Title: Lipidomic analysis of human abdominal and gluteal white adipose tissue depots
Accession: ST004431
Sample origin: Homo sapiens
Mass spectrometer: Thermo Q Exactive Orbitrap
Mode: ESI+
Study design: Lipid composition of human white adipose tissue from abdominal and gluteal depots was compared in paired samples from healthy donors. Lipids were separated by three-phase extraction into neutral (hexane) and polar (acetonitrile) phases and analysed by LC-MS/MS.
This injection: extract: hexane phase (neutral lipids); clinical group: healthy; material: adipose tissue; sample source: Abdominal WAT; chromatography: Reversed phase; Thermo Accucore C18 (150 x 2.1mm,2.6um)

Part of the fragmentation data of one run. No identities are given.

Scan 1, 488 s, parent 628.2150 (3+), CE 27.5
<peaks>
[313.2741, 100]
[357.0676, 98]
[355.0704, 70]
[356.0709, 43]
[223.0639, 43]
[575.5041, 40]
[299.0623, 36]
[301.0587, 30]
[593.5146, 29]
[417.1258, 28]
[361.0265, 27]
[359.0291, 24]
[285.0104, 22]
[133.0861, 20]
[337.2739, 18]
[300.0623, 17]
[415.1283, 17]
[373.0999, 17]
[355.2847, 15]
[225.0610, 15]
[431.0872, 15]
[360.0300, 13]
[225.0436, 12]
[177.1122, 10]
[467.3746, 10]
[375.0791, 10]
[371.1019, 9]
[287.0074, 9]
[345.0677, 9]
[286.0105, 9]
[451.3797, 9]
[372.1034, 8]
[263.2370, 8]
[224.0641, 8]
[416.1298, 7]
[343.1067, 7]
</peaks>

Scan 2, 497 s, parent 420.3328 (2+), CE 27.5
<peaks>
[195.1231, 100]
[135.1171, 98]
[191.1798, 47]
[65.7452, 36]
[89.0603, 35]
[133.0862, 27]
[216.9230, 26]
[90.9773, 26]
[151.0969, 25]
[95.0860, 25]
[71.0863, 24]
[80.9485, 22]
[158.9643, 19]
[121.1014, 19]
[164.9207, 19]
[153.1277, 19]
[171.1384, 17]
[226.9520, 14]
[249.8984, 14]
[85.1018, 13]
[96.9630, 11]
[109.1018, 11]
[149.1330, 11]
[83.0863, 11]
[60.0816, 9]
[107.0860, 9]
[149.0233, 8]
[209.1901, 8]
[107.9673, 7]
[294.8792, 6]
[93.0706, 6]
[150.0272, 6]
[81.0706, 6]
[69.0707, 6]
[149.1175, 5]
[72.0896, 5]
</peaks>

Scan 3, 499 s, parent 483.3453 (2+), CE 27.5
<peaks>
[483.3445, 100]
[89.0603, 34]
[133.0862, 32]
[357.1475, 21]
[135.1171, 13]
[177.1125, 12]
[80.9484, 7]
[149.1179, 6]
[71.0862, 5]
[283.1752, 4]
[83.0861, 4]
[95.0861, 4]
[87.0446, 4]
[189.1123, 4]
[329.1722, 4]
[85.1018, 4]
[107.0859, 4]
[134.0896, 4]
[288.9220, 4]
[90.9772, 4]
[96.9656, 4]
[97.1016, 4]
[284.1790, 4]
[121.1014, 4]
[125.0965, 4]
[81.0705, 3]
[164.9208, 3]
[107.0706, 3]
[90.0637, 3]
[220.9347, 2]
[278.8938, 2]
[96.9624, 2]
[109.1015, 2]
[178.1159, 2]
[371.2272, 2]
[99.1172, 2]
</peaks>

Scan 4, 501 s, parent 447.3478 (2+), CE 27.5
<peaks>
[85.1019, 100]
[71.0864, 99]
[149.0237, 96]
[158.9644, 61]
[447.3427, 50]
[226.9518, 37]
[107.9673, 36]
[90.9773, 33]
[243.9420, 24]
[209.0812, 22]
[167.0343, 21]
[165.0913, 17]
[191.0708, 16]
[66.3194, 16]
[294.8779, 14]
[175.9548, 13]
[129.0550, 12]
[106.9512, 12]
[201.1128, 12]
[96.9638, 12]
[212.1365, 11]
[99.1174, 11]
[83.0862, 11]
[230.1474, 10]
[89.0605, 9]
[147.0654, 9]
[164.9210, 9]
[211.1330, 8]
[148.0689, 7]
[229.1434, 7]
[430.2525, 7]
[133.0863, 7]
[174.9387, 6]
[130.0583, 5]
[429.3737, 5]
[66.3213, 5]
</peaks>

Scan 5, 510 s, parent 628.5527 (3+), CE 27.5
<peaks>
[313.2743, 100]
[575.5048, 41]
[593.5150, 29]
[288.9227, 26]
[133.0863, 21]
[337.2740, 21]
[355.2849, 19]
[355.0702, 13]
[263.2368, 12]
[467.3740, 11]
[223.0642, 10]
[357.1477, 10]
[451.3800, 9]
[355.2123, 8]
[177.1122, 7]
[357.0689, 7]
[359.0291, 6]
[285.0104, 5]
[164.9207, 5]
[213.1490, 5]
[415.1285, 5]
[175.1484, 5]
[415.2542, 4]
[239.2374, 4]
[287.0068, 4]
[245.2274, 4]
[220.9348, 4]
[356.0721, 4]
[341.3062, 4]
[163.1483, 4]
[356.9102, 4]
[173.1174, 3]
[147.1169, 3]
[1457.4374, 3]
[361.0269, 3]
[281.2475, 3]
</peaks>

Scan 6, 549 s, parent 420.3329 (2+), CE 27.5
<peaks>
[135.1171, 100]
[195.1231, 100]
[191.1797, 40]
[89.0604, 39]
[80.9485, 35]
[95.0861, 34]
[133.0862, 33]
[66.0662, 30]
[216.9229, 30]
[158.9643, 27]
[153.1277, 26]
[151.0970, 24]
[90.9772, 23]
[164.9208, 20]
[109.1017, 18]
[171.1383, 17]
[96.9638, 16]
[71.0863, 16]
[249.8986, 16]
[121.1016, 15]
[149.0238, 14]
[226.9519, 14]
[107.0860, 14]
[149.1329, 13]
[83.0862, 13]
[85.1019, 11]
[209.1902, 9]
[294.8787, 9]
[107.0709, 8]
[284.8505, 8]
[72.0897, 7]
[107.9673, 6]
[177.1127, 6]
[82.9456, 6]
[167.1428, 5]
[674.5583, 5]
</peaks>

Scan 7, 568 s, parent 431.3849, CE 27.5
<peaks>
[431.3848, 100]
[165.0918, 51]
[158.9643, 44]
[90.9773, 38]
[166.0945, 30]
[164.0835, 28]
[226.9519, 20]
[205.1228, 8]
[206.1259, 6]
[164.9209, 4]
[294.8794, 4]
[371.1641, 3]
[224.1410, 3]
[80.9485, 3]
[225.1446, 3]
[96.9635, 3]
[107.9674, 2]
[96.9225, 2]
[71.0863, 1]
[57.0707, 1]
[97.1017, 1]
[220.9349, 1]
[388.3299, 1]
[95.0861, 1]
[82.9456, 1]
[312.2993, 1]
</peaks>

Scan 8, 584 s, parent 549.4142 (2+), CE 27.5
<peaks>
[549.4135, 100]
[355.2846, 49]
[377.2666, 38]
[89.0603, 24]
[383.3161, 23]
[133.0863, 21]
[95.0861, 17]
[405.2983, 16]
[81.0706, 12]
[155.1433, 10]
[109.1016, 9]
[85.1018, 9]
[83.0862, 8]
[177.1122, 8]
[97.1018, 7]
[127.1120, 7]
[135.1172, 6]
[123.1173, 5]
[96.9638, 5]
[121.1017, 4]
[137.1328, 4]
[149.1176, 4]
[173.1545, 4]
[439.3787, 3]
[111.1172, 3]
[218.9202, 3]
[221.1383, 3]
[226.9520, 3]
[80.9486, 2]
[145.1225, 2]
[123.9411, 2]
[349.2373, 2]
[149.1326, 2]
[216.9228, 2]
[107.9674, 2]
[237.2217, 2]
</peaks>

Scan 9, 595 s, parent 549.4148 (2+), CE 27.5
<peaks>
[549.4139, 100]
[355.2847, 39]
[133.0863, 26]
[377.2666, 26]
[89.0603, 25]
[383.3164, 21]
[95.0861, 14]
[405.2979, 14]
[81.0706, 14]
[109.1016, 13]
[85.1018, 13]
[155.1431, 10]
[96.9636, 9]
[97.1018, 9]
[177.1127, 9]
[127.1121, 9]
[83.0861, 9]
[123.1173, 6]
[135.1171, 6]
[121.1015, 6]
[216.9233, 5]
[137.1327, 4]
[467.4112, 4]
[149.1176, 4]
[218.9200, 4]
[87.0448, 3]
[237.2218, 3]
[111.1174, 3]
[226.9520, 3]
[355.3055, 3]
[461.3613, 2]
[117.0916, 2]
[149.1328, 2]
[271.1899, 2]
[739.1840, 2]
[293.1744, 2]
</peaks>

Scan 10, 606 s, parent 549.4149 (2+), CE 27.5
<peaks>
[549.4137, 100]
[355.2845, 39]
[377.2670, 25]
[89.0604, 24]
[133.0862, 21]
[96.9644, 18]
[95.0862, 16]
[383.3163, 16]
[81.0706, 12]
[109.1017, 11]
[83.0862, 11]
[405.2987, 11]
[85.1019, 10]
[97.1017, 10]
[155.1434, 10]
[135.1172, 9]
[177.1128, 8]
[121.1016, 7]
[127.1121, 6]
[87.0448, 5]
[123.1173, 5]
[218.9205, 5]
[137.1328, 4]
[111.1171, 4]
[226.9520, 4]
[216.9232, 4]
[107.0707, 4]
[149.1175, 4]
[237.2221, 4]
[149.1328, 4]
[229.0585, 3]
[175.0972, 3]
[926.4271, 3]
[90.9773, 3]
[545.5759, 3]
[359.7578, 2]
</peaks>

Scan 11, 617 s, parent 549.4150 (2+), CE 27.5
<peaks>
[549.4139, 100]
[355.2848, 40]
[377.2670, 34]
[383.3162, 25]
[133.0862, 20]
[89.0604, 20]
[95.0862, 17]
[405.2986, 16]
[81.0706, 14]
[109.1017, 12]
[155.1436, 10]
[83.0862, 9]
[85.1018, 9]
[135.1172, 8]
[97.1018, 7]
[96.9649, 7]
[121.1017, 6]
[226.9521, 6]
[127.1122, 5]
[177.1126, 5]
[237.2215, 5]
[123.1173, 5]
[137.1328, 4]
[377.2895, 4]
[111.1173, 3]
[216.9233, 3]
[218.9199, 2]
[757.5755, 2]
[90.9773, 2]
[298.8008, 2]
[107.0862, 2]
[80.9486, 2]
[87.0448, 2]
[427.3254, 2]
[496.9503, 2]
[107.9674, 2]
</peaks>

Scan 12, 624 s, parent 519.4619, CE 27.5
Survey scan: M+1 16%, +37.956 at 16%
<peaks>
[57.0708, 100]
[109.1018, 83]
[95.0862, 72]
[89.0605, 70]
[97.1018, 67]
[96.9623, 61]
[306.8528, 59]
[133.0862, 57]
[81.0707, 56]
[96.9653, 53]
[69.0707, 51]
[83.0863, 48]
[67.0550, 38]
[167.0557, 36]
[123.1175, 35]
[264.2691, 35]
[80.9486, 35]
[438.4125, 34]
[180.8952, 33]
[429.8120, 32]
[480.1694, 31]
[299.0617, 31]
[276.7928, 30]
[177.1127, 30]
[323.9914, 30]
[430.7645, 29]
[149.1328, 29]
[67.0747, 29]
[399.4789, 29]
[223.9406, 28]
[50.0064, 28]
</peaks>

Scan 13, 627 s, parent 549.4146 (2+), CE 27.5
<peaks>
[549.4136, 100]
[355.2849, 46]
[377.2668, 28]
[383.3160, 24]
[405.2987, 18]
[133.0862, 15]
[95.0862, 15]
[89.0605, 15]
[96.9647, 14]
[81.0706, 14]
[155.1432, 13]
[85.1018, 8]
[83.0862, 8]
[135.1172, 7]
[218.9203, 6]
[97.1018, 6]
[109.1017, 6]
[123.1172, 5]
[177.1126, 5]
[127.1122, 4]
[121.1015, 4]
[137.1328, 4]
[226.9521, 3]
[90.9773, 3]
[173.1544, 3]
[123.9413, 3]
[135.0035, 3]
[149.1176, 3]
[216.9236, 3]
[158.9641, 3]
[265.2527, 3]
[145.1225, 3]
[93.0704, 3]
[221.1384, 3]
[87.0448, 2]
[215.1890, 2]
</peaks>

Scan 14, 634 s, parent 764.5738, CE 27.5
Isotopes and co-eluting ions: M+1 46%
<peaks>
[102.1283, 100]
</peaks>

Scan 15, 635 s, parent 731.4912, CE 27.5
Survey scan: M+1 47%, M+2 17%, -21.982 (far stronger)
<peaks>
[69.0455, 100]
</peaks>

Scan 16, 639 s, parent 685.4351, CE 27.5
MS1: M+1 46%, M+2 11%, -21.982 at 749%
<peaks>
[685.4372, 100]
[96.9638, 1]
</peaks>

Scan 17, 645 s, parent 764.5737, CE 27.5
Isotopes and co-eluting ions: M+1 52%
<peaks>
[102.1283, 100]
</peaks>

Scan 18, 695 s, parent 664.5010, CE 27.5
<peaks>
[496.2703, 100]
[495.2669, 41]
[552.3331, 39]
[440.2079, 26]
[439.2041, 17]
[664.5010, 15]
[556.3286, 14]
[608.3950, 8]
[551.3295, 8]
[612.3904, 6]
[555.3235, 5]
[57.0708, 5]
[383.1416, 3]
[384.1448, 3]
[499.2615, 2]
[500.2638, 2]
[96.9658, 2]
</peaks>

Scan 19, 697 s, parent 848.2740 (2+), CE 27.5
<peaks>
[355.0704, 100]
[359.0290, 52]
[299.0623, 38]
[285.0102, 28]
[415.1283, 26]
[549.4890, 23]
[575.5045, 16]
[419.0869, 15]
[429.0895, 15]
[371.1021, 14]
[577.5199, 11]
[223.0642, 11]
[373.0811, 10]
[345.0677, 9]
[225.0434, 7]
[167.0559, 7]
[341.1088, 6]
[603.5350, 5]
[303.0204, 4]
[239.0953, 4]
[401.0765, 3]
[297.0830, 3]
[209.1029, 3]
[341.0182, 3]
[489.1481, 3]
[359.1196, 3]
[415.0379, 3]
[268.9781, 2]
[281.0512, 2]
[265.2532, 2]
[135.1172, 2]
[149.0447, 2]
</peaks>

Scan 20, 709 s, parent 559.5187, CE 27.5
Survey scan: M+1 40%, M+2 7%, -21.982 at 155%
<peaks>
[559.5188, 100]
[559.4281, 1]
[559.6092, 1]
[559.5909, 1]
</peaks>

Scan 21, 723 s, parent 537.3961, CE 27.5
<peaks>
[282.2796, 100]
[281.2955, 28]
[299.3061, 26]
[537.3957, 23]
[254.2483, 3]
</peaks>

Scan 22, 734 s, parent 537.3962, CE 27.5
<peaks>
[282.2796, 100]
[537.3959, 41]
[281.2955, 24]
[299.3061, 24]
[71.0863, 3]
[95.0862, 3]
[57.0708, 2]
[96.9648, 2]
</peaks>

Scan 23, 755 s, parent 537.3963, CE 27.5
<peaks>
[282.2797, 100]
[537.3959, 65]
[299.3063, 26]
[281.2957, 25]
[57.0708, 4]
[95.0861, 4]
[71.0863, 4]
[343.1320, 2]
[81.0705, 2]
[109.1016, 2]
[85.1018, 2]
[96.9651, 2]
[97.1017, 2]
</peaks>

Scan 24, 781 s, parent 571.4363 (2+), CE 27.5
<peaks>
[133.0863, 100]
[89.0604, 99]
[177.1125, 25]
[164.9211, 20]
[149.1177, 16]
[96.9628, 16]
[134.0898, 16]
[85.1018, 14]
[96.9658, 12]
[90.0637, 8]
[513.0969, 8]
[97.1019, 7]
[107.0709, 7]
[91.0758, 7]
[420.9669, 6]
[371.2276, 6]
[327.2022, 6]
[87.0447, 6]
[84.1797, 6]
</peaks>

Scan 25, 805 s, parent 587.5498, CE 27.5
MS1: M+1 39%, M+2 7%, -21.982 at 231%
<peaks>
[587.5502, 100]
[587.4529, 1]
[587.6475, 1]
[587.4721, 1]
</peaks>

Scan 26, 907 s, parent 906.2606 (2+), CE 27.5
<peaks>
[359.0290, 100]
[355.0704, 83]
[239.0954, 62]
[299.0623, 61]
[429.0896, 43]
[225.0433, 35]
[419.0869, 27]
[415.1284, 22]
[285.0102, 21]
[167.0558, 21]
[221.0847, 13]
[415.0377, 12]
[281.1425, 11]
[418.9959, 10]
[209.1028, 10]
[341.1093, 9]
[341.0171, 9]
[489.1474, 9]
[149.0452, 9]
[606.5544, 8]
[285.1011, 7]
[344.9768, 7]
[373.0813, 7]
[401.0765, 6]
[345.0675, 6]
[295.1033, 6]
[577.5201, 5]
[576.5076, 5]
[135.1172, 5]
[605.5504, 5]
[359.1187, 5]
[277.2171, 4]
[281.0508, 4]
[575.5037, 4]
[604.5399, 4]
[265.2530, 3]
</peaks>

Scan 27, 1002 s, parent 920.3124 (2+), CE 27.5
<peaks>
[239.0954, 100]
[225.0433, 60]
[299.0623, 49]
[167.0558, 26]
[295.1037, 23]
[221.0847, 19]
[281.1425, 16]
[369.1225, 13]
[209.1028, 12]
[285.1009, 11]
[149.0452, 10]
[313.1143, 8]
[638.4847, 7]
[341.1091, 7]
[637.4812, 7]
[355.0703, 6]
[319.2248, 5]
[227.0225, 5]
[317.2092, 5]
[281.0509, 4]
[359.1196, 4]
[355.1612, 4]
[640.5007, 3]
[602.5232, 3]
[639.4968, 3]
[359.0291, 2]
[191.0921, 2]
[604.5392, 2]
[287.0801, 2]
[285.0103, 2]
[603.5330, 2]
</peaks>

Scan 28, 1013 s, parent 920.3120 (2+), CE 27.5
<peaks>
[239.0954, 100]
[225.0434, 56]
[299.0623, 43]
[602.5236, 27]
[167.0558, 25]
[295.1037, 24]
[221.0847, 18]
[281.1425, 16]
[604.5392, 15]
[601.5201, 13]
[637.4809, 13]
[638.4844, 13]
[369.1227, 13]
[317.2093, 12]
[603.5322, 12]
[209.1029, 12]
[285.1010, 11]
[149.0452, 11]
[313.1143, 9]
[341.1092, 7]
[355.0706, 6]
[227.0225, 5]
[605.5442, 5]
[355.1615, 5]
[319.2251, 4]
[359.1195, 4]
[339.2900, 4]
[265.2532, 4]
[318.2127, 4]
[281.0509, 4]
[640.5004, 4]
[135.1172, 3]
[884.7782, 3]
[639.4960, 3]
[359.0290, 2]
[149.1328, 2]
</peaks>

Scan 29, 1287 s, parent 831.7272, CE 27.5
<peaks>
[96.9636, 100]
[757.5671, 41]
[315.7691, 35]
[721.6474, 33]
[299.0312, 33]
[81.0709, 31]
[119.1190, 31]
[710.5031, 31]
[213.8372, 30]
[748.0032, 30]
[765.1008, 30]
[299.2360, 29]
[112.8796, 28]
[315.7924, 27]
</peaks>

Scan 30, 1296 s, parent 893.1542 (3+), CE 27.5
<peaks>
[593.5438, 100]
[592.5395, 91]
[605.5427, 50]
[604.5392, 40]
[591.5365, 24]
[577.5201, 23]
[603.5358, 16]
[265.2532, 12]
[633.5765, 11]
[266.2562, 8]
[619.5269, 8]
[563.5054, 8]
[575.5060, 7]
[564.5083, 7]
[565.5125, 6]
[601.5201, 6]
[339.2900, 4]
[578.5244, 4]
[632.5714, 4]
[579.5286, 4]
[267.2593, 3]
[247.2427, 3]
[594.5479, 2]
[592.5888, 2]
[313.2744, 2]
[263.2375, 2]
[576.5089, 2]
</peaks>

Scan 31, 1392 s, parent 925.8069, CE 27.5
<peaks>
[857.7586, 100]
[925.8132, 41]
[601.5180, 16]
[579.5359, 14]
[573.4868, 12]
[90.0920, 10]
[551.5047, 9]
[95.0862, 5]
[71.0859, 4]
[90.9773, 4]
[85.1019, 3]
[81.0702, 3]
[97.1018, 3]
[83.0862, 3]
[109.1018, 3]
[643.5571, 3]
[621.5750, 3]
[642.5526, 2]
[620.5706, 2]
[123.1172, 2]
</peaks>

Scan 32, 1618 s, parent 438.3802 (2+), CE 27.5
<peaks>
[133.0862, 100]
[89.0604, 75]
[239.1492, 73]
[80.9486, 27]
[90.9773, 17]
[177.1123, 16]
[216.9232, 16]
[96.9650, 15]
[107.9674, 15]
[149.1176, 14]
[158.9642, 14]
[151.0968, 11]
[107.0709, 8]
[195.1234, 7]
[71.0863, 6]
[227.2011, 4]
[62.9825, 4]
[226.9517, 4]
[85.1020, 4]
[243.9426, 4]
[82.9456, 4]
[421.3532, 4]
[175.9545, 4]
[98.9196, 3]
[371.1638, 3]
[337.2181, 2]
[121.1228, 2]
[829.6962, 2]
[111.1174, 2]
[159.0821, 2]
[107.0864, 2]
</peaks>

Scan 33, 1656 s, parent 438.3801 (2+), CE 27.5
<peaks>
[133.0863, 100]
[89.0604, 78]
[239.1494, 73]
[80.9486, 27]
[177.1125, 24]
[90.9773, 20]
[96.9637, 17]
[216.9230, 17]
[158.9644, 14]
[107.9675, 12]
[149.1177, 11]
[151.0968, 11]
[195.1232, 8]
[107.0708, 6]
[175.9545, 6]
[227.2012, 5]
[98.9193, 5]
[226.9520, 4]
[71.0863, 4]
[243.9424, 4]
[85.1019, 3]
[87.0448, 3]
[228.2589, 3]
[95.0863, 3]
[159.0825, 2]
[183.1746, 2]
[81.0705, 2]
[131.1070, 2]
[174.3869, 2]
</peaks>

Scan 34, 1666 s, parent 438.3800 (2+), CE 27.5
<peaks>
[133.0862, 100]
[239.1492, 87]
[89.0604, 79]
[80.9486, 36]
[90.9773, 27]
[216.9230, 21]
[158.9643, 20]
[177.1124, 20]
[107.9674, 18]
[149.1174, 13]
[151.0969, 12]
[107.0707, 9]
[226.9517, 8]
[66.3010, 7]
[243.9419, 7]
[195.1231, 6]
[227.2011, 6]
[175.9546, 6]
[71.0863, 5]
[66.3029, 5]
[85.1019, 4]
[62.9825, 4]
[96.9629, 4]
[98.9197, 3]
[121.1227, 3]
[96.9655, 2]
[183.1749, 2]
[127.9507, 2]
[367.1826, 2]
</peaks>

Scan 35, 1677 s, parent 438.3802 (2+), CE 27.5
<peaks>
[133.0863, 100]
[89.0604, 76]
[239.1493, 64]
[80.9486, 21]
[90.9773, 21]
[216.9229, 19]
[107.9673, 18]
[177.1126, 17]
[149.1175, 15]
[96.9628, 12]
[158.9644, 12]
[151.0969, 12]
[195.1230, 9]
[107.0708, 7]
[98.9195, 7]
[71.0864, 5]
[226.9526, 5]
[96.9663, 5]
[85.1018, 4]
[227.2011, 4]
[62.9826, 4]
[87.0447, 4]
[243.9420, 3]
[815.9075, 2]
[149.0236, 2]
[128.9536, 2]
</peaks>

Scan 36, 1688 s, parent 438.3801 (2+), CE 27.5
<peaks>
[133.0863, 100]
[89.0604, 82]
[239.1493, 75]
[80.9486, 35]
[107.9673, 27]
[216.9232, 27]
[90.9773, 26]
[177.1125, 17]
[149.1175, 16]
[158.9643, 15]
[66.3034, 12]
[151.0967, 9]
[226.9521, 7]
[195.1233, 7]
[243.9422, 6]
[107.0708, 6]
[175.9548, 5]
[96.9646, 5]
[71.0863, 4]
[227.2009, 3]
[62.9825, 3]
[85.1019, 3]
[121.1229, 3]
[66.3016, 2]
[69.0708, 2]
[95.0860, 2]
[138.5850, 2]
[234.8940, 2]
[667.0117, 2]
[558.4049, 2]
[387.0811, 2]
</peaks>

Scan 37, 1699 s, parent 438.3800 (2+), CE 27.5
<peaks>
[133.0863, 100]
[89.0604, 81]
[239.1493, 80]
[80.9486, 39]
[90.9773, 32]
[216.9232, 31]
[158.9644, 25]
[107.9674, 25]
[177.1124, 19]
[66.3031, 14]
[149.1176, 12]
[151.0968, 12]
[107.0707, 9]
[195.1232, 9]
[96.9640, 8]
[226.9519, 7]
[243.9424, 7]
[71.0862, 6]
[175.9545, 6]
[227.2013, 4]
[82.9455, 3]
[66.3013, 3]
[254.6853, 3]
[148.9359, 3]
[308.2759, 2]
[493.3687, 2]
[159.0826, 2]
[386.6730, 2]
[190.3971, 2]
[98.9193, 2]
[421.1808, 2]
[193.9353, 2]
[87.0446, 2]
[98.7971, 2]
</peaks>

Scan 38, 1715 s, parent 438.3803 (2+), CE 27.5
<peaks>
[133.0863, 100]
[239.1493, 78]
[89.0604, 74]
[80.9486, 23]
[90.9773, 22]
[158.9644, 19]
[96.9642, 18]
[107.9674, 18]
[177.1124, 18]
[216.9231, 18]
[149.1178, 11]
[151.0968, 9]
[195.1231, 9]
[107.0709, 7]
[71.0863, 6]
[226.9519, 4]
[175.9547, 4]
[243.9427, 4]
[98.9194, 4]
[227.2005, 4]
[85.1017, 3]
[234.8945, 3]
[228.5051, 2]
[62.9827, 2]
[378.2430, 2]
[208.9951, 2]
[81.0706, 2]
[502.3592, 2]
[125.5882, 2]
[121.1229, 2]
</peaks>

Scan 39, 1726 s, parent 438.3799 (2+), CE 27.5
<peaks>
[133.0863, 100]
[89.0603, 79]
[239.1492, 76]
[216.9230, 35]
[80.9485, 35]
[90.9773, 29]
[107.9673, 24]
[158.9644, 22]
[177.1124, 17]
[149.1175, 16]
[151.0968, 10]
[226.9516, 9]
[66.3034, 9]
[195.1229, 9]
[96.9650, 6]
[107.0706, 5]
[243.9423, 5]
[85.1018, 5]
[71.0862, 4]
[227.2003, 4]
[175.9546, 4]
[66.3054, 3]
[148.9357, 3]
[98.9196, 3]
[183.1741, 2]
[66.3098, 2]
[121.1228, 2]
[233.9133, 2]
[131.1071, 2]
[432.2392, 2]
[62.2652, 2]
[262.5493, 2]
</peaks>

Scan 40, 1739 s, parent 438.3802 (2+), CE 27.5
<peaks>
[133.0863, 100]
[239.1493, 84]
[89.0604, 73]
[80.9486, 34]
[216.9232, 26]
[90.9773, 22]
[107.9673, 17]
[158.9644, 16]
[65.6133, 13]
[177.1125, 12]
[65.6113, 11]
[151.0968, 11]
[149.1174, 11]
[96.9638, 10]
[226.9517, 10]
[195.1232, 8]
[71.0863, 6]
[107.0709, 5]
[175.9547, 5]
[227.2009, 4]
[98.9196, 4]
[121.1229, 3]
[85.1019, 3]
[234.8943, 3]
[81.0706, 3]
[233.9130, 2]
[735.1126, 2]
[317.4007, 2]
[243.9411, 2]
[426.4235, 2]
[62.5128, 2]
</peaks>
